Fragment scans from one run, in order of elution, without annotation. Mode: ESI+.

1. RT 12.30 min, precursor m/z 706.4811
#m/z	Height
706.4850	1.00
690.4662	0.03
704.4816	0.03

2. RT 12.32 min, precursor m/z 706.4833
#m/z	Height
706.4828	1.00
690.4553	0.02
704.4868	0.02
704.8069	0.02
467.3162	0.02
690.1304	0.02
591.3687	0.02

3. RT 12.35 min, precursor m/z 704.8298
#m/z	Height
351.2220	1.00
380.2390	1.00
704.8315	0.84
409.2706	0.81
117.0923	0.71

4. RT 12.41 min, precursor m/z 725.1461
#m/z	Height
725.1500	1.00
706.4813	0.15
685.4415	0.13
709.4714	0.09
706.1514	0.07
686.4434	0.06
706.8134	0.05
711.4758	0.05
712.1340	0.04
707.4536	0.04

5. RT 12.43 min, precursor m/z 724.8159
#m/z	Height
724.8119	1.00
685.4402	0.11
706.4824	0.11
706.1492	0.07
706.8287	0.07
709.4785	0.07
709.7985	0.05
721.4919	0.05
711.4871	0.04
686.4449	0.04

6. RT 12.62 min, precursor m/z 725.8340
#m/z	Height
725.8298	1.00
685.4370	0.14
157.1257	0.06
686.4485	0.06
709.8187	0.05

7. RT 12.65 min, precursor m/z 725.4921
#m/z	Height
725.4974	1.00
685.4337	0.09
722.4865	0.05
686.4459	0.04

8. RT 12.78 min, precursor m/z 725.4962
#m/z	Height
725.4966	1.00
685.4294	0.03
409.2625	0.02
447.2849	0.02

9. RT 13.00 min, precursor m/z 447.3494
#m/z	Height
335.1890	1.00
317.1809	0.57
331.2172	0.57
339.2196	0.39
357.2314	0.29
313.2047	0.22
318.1836	0.17
336.1911	0.15
445.2440	0.14
332.2161	0.14
340.2262	0.10
321.2164	0.09
399.2329	0.08
135.1180	0.08
349.2211	0.07
121.1024	0.06
314.2102	0.06
358.2323	0.06
445.3042	0.06
337.2125	0.05
295.1967	0.05
321.1658	0.05

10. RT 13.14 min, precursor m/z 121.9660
#m/z	Height
83.0607	1.00
107.0590	0.52
62.9316	0.40
121.9652	0.27
106.0642	0.23

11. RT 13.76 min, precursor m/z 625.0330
#m/z	Height
622.0289	1.00
623.0312	0.18
540.0061	0.10
477.9891	0.04
558.0167	0.04
475.9938	0.02
393.9699	0.02

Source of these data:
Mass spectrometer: maXis
This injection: run type: blank; method: C18 RP-UHPLC, positive, maXis Impact
Dataset: GFOP - Food - Plate7 cheese
